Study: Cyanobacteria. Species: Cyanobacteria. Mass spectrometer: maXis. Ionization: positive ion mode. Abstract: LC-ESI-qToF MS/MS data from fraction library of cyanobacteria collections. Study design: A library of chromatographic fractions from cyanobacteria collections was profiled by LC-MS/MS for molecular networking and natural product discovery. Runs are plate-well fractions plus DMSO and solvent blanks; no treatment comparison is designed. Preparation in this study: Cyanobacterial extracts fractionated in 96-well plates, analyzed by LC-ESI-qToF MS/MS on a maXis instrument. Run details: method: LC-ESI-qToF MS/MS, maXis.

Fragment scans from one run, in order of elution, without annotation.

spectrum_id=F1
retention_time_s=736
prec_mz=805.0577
|Peak m/z|INTENSITY|
|---:|---:|
|95.9051|10.1|
|146.1803|19.4|
|153.0504|10.1|
|159.0363|10.1|
|227.0534|100.0|
|295.0834|10.8|
|363.0904|27.8|
|399.3335|9.1|
|431.1092|56.2|
|499.1286|33.6|
|507.3638|9.5|
|567.1530|12.1|
|569.6912|11.0|
|573.4225|9.9|
|609.1828|9.7|
|635.1662|12.9|
|703.1807|10.6|
|771.2090|13.1|

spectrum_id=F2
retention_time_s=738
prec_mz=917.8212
|Peak m/z|INTENSITY|
|---:|---:|
|227.0532|8.9|
|551.5178|100.0|
|552.5242|77.6|
|553.5269|20.9|
|579.5203|7.9|
|606.5257|4.8|
|607.5296|8.1|
|638.5579|4.4|
|639.5739|22.8|
|640.5768|9.4|
|830.9525|12.5|
|831.9504|12.1|
|832.9570|4.2|

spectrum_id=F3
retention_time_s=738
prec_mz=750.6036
|Peak m/z|INTENSITY|
|---:|---:|
|227.0573|6.1|
|693.6722|5.1|
|695.6719|5.4|
|709.7043|100.0|
|710.7108|38.5|
|711.7086|44.7|
|712.7061|26.8|
|713.7091|6.4|

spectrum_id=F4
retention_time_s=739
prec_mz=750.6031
|Peak m/z|INTENSITY|
|---:|---:|
|227.0533|4.3|
|693.6647|6.7|
|695.6656|6.6|
|709.7037|100.0|
|710.7085|46.2|
|711.7058|66.3|
|712.7056|20.8|
|713.7070|4.1|

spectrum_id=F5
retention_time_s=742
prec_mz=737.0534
|Peak m/z|INTENSITY|
|---:|---:|
|159.0331|17.4|
|166.9622|8.3|
|227.0517|100.0|
|228.0553|15.1|
|266.0764|10.3|
|283.0963|8.3|
|295.0681|12.8|
|363.0891|31.0|
|363.1353|16.7|
|431.1072|59.5|
|432.1173|8.3|
|494.8094|9.9|
|499.1295|25.4|
|499.1676|14.9|
|522.8279|16.9|
|567.1382|12.6|
|594.6368|9.7|
|703.1738|8.5|

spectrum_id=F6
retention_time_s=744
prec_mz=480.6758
|Peak m/z|INTENSITY|
|---:|---:|
|108.0109|27.9|
|219.0183|26.0|
|227.0552|35.0|
|243.0391|22.7|
|245.0482|22.7|
|300.7823|26.6|
|317.2921|25.3|
|359.3220|31.8|
|413.4525|15.6|
|441.4998|100.0|
|442.5116|26.6|
|445.9933|25.3|
|457.4893|29.2|
|478.4130|23.4|
|478.7404|26.6|

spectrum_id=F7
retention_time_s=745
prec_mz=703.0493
|Peak m/z|INTENSITY|
|---:|---:|
|159.0364|51.3|
|225.1626|7.0|
|227.0527|83.1|
|289.2320|9.4|
|301.3485|7.1|
|345.3132|16.0|
|361.3115|10.8|
|362.8208|6.8|
|363.0905|35.0|
|363.1356|7.0|
|431.1066|100.0|
|478.4866|7.3|
|499.1304|16.0|
|567.1484|30.2|
|568.1426|9.7|
|569.6335|10.7|
|635.1549|12.7|
|699.9817|7.1|

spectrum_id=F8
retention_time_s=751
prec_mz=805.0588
|Peak m/z|INTENSITY|
|---:|---:|
|159.0023|16.9|
|227.0083|100.0|
|295.0121|15.2|
|363.0211|55.9|
|431.0278|36.1|
|432.0464|9.5|
|441.4081|11.1|
|499.0312|29.3|
|500.0370|11.0|
|567.0440|25.4|
|568.0411|14.9|
|635.0407|33.0|
|669.1274|11.6|
|695.0208|9.2|
|703.0646|16.2|
|710.5721|11.6|
|771.0465|9.3|
|801.8632|9.8|

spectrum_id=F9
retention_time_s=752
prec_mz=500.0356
|Peak m/z|INTENSITY|
|---:|---:|
|91.0031|4.7|
|115.9078|7.0|
|130.0155|4.7|
|159.0040|29.0|
|159.0300|6.6|
|184.9344|5.5|
|206.7651|4.9|
|227.0099|100.0|
|230.9798|4.7|
|252.9373|5.7|
|295.0132|6.0|
|353.0465|5.4|
|363.0168|46.8|
|364.0144|7.0|
|365.0291|6.1|
|431.0158|8.8|
|497.4325|5.6|
|497.7140|13.8|
